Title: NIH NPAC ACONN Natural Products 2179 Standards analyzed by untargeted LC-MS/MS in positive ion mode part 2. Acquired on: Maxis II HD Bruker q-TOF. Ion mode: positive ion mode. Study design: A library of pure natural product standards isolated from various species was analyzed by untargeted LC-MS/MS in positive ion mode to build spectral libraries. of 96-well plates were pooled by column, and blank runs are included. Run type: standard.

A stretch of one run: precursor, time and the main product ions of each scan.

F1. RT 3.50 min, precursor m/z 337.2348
# mass, relative abundance (%)
93.0678, 24
101.9501, 41
119.9600, 25
143.0837, 12
145.1011, 16
189.1291, 11
197.9765, 19
198.9153, 22
199.9782, 12
205.1288, 14
215.9830, 26
230.1969, 12
241.1569, 19
337.2347, 100

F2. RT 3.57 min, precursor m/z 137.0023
# mass, relative abundance (%)
73.9576, 4
77.9873, 18
78.9778, 8
86.0034, 30
86.9924, 83
87.9268, 6
87.9940, 11
95.0088, 100
95.9985, 57
97.9945, 3
102.9523, 10
104.0141, 39
116.0042, 19
129.0240, 3

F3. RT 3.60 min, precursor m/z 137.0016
# mass, relative abundance (%)
69.9983, 6
76.9962, 6
77.9879, 12
86.0028, 23
86.9921, 100
87.9907, 7
90.9155, 6
95.0096, 90
95.9988, 63
97.0030, 15
104.0144, 25
106.9990, 7
108.0138, 12
116.0060, 23

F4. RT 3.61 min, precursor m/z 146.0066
# mass, relative abundance (%)
72.9384, 35
77.9862, 25
86.0029, 27
86.9943, 69
87.9928, 25
90.9483, 100
95.0079, 98
96.0000, 80
99.0082, 22
104.0154, 58
108.9575, 29
116.0063, 30
134.9202, 55
136.9186, 39

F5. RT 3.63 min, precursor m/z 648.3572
# mass, relative abundance (%)
105.0698, 9
107.0830, 9
163.0752, 42
164.0771, 12
189.1326, 13
195.0859, 8
315.1964, 30
316.2003, 28
329.1797, 13
337.1775, 100
343.1778, 26
371.1521, 11
389.1707, 12
491.2685, 19

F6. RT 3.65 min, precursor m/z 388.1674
# mass, relative abundance (%)
79.0208, 100
105.0690, 38
119.0860, 40
121.1009, 44
178.0853, 40
189.1635, 41
192.0304, 54
258.1548, 53
265.1129, 39
271.1492, 37
279.1505, 50
288.1570, 48
310.1436, 56
327.1458, 56

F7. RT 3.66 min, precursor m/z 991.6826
# mass, relative abundance (%)
147.1169, 32
173.1300, 29
187.1479, 25
201.1624, 52
283.2471, 22
395.2934, 22
421.3199, 40
435.3305, 51
453.3336, 100
454.3383, 38
467.3297, 39
471.3542, 33
485.3310, 50
503.3419, 20

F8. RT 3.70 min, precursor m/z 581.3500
# mass, relative abundance (%)
79.0202, 100
107.0868, 12
147.1169, 12
159.1174, 11
175.1481, 12
187.1481, 25
199.1480, 19
201.1645, 18
221.1536, 13
421.3139, 62
439.3217, 17
467.3177, 85
468.3170, 20
485.3314, 19

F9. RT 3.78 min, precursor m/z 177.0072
# mass, relative abundance (%)
76.9981, 5
86.0037, 27
86.9958, 12
95.0091, 100
96.0057, 27
104.0132, 61
105.0136, 14
107.9997, 5
108.9913, 6
116.0051, 27
117.0025, 23
117.9979, 8
125.0090, 11
147.0037, 13

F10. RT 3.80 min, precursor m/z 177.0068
# mass, relative abundance (%)
76.9970, 12
86.0043, 22
86.9932, 9
95.0087, 100
96.0042, 36
97.0038, 9
104.0143, 52
105.0133, 7
116.0055, 23
117.0042, 14
118.0006, 9
125.0108, 18
126.0109, 9
147.0064, 12

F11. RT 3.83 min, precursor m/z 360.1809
# mass, relative abundance (%)
105.0397, 30
188.0728, 29
213.0802, 24
214.0855, 44
224.0672, 20
226.0839, 34
230.0779, 28
258.0766, 21
284.0936, 21
284.1662, 40
285.1604, 32
328.1559, 100
329.1631, 23
360.1776, 50

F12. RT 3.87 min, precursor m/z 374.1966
# mass, relative abundance (%)
173.9184, 19
200.0549, 17
215.0944, 28
237.7824, 19
240.0619, 19
272.0904, 40
284.0861, 19
284.1678, 17
298.1064, 34
299.1500, 31
314.1784, 28
342.1717, 96
343.1776, 17
374.1950, 100
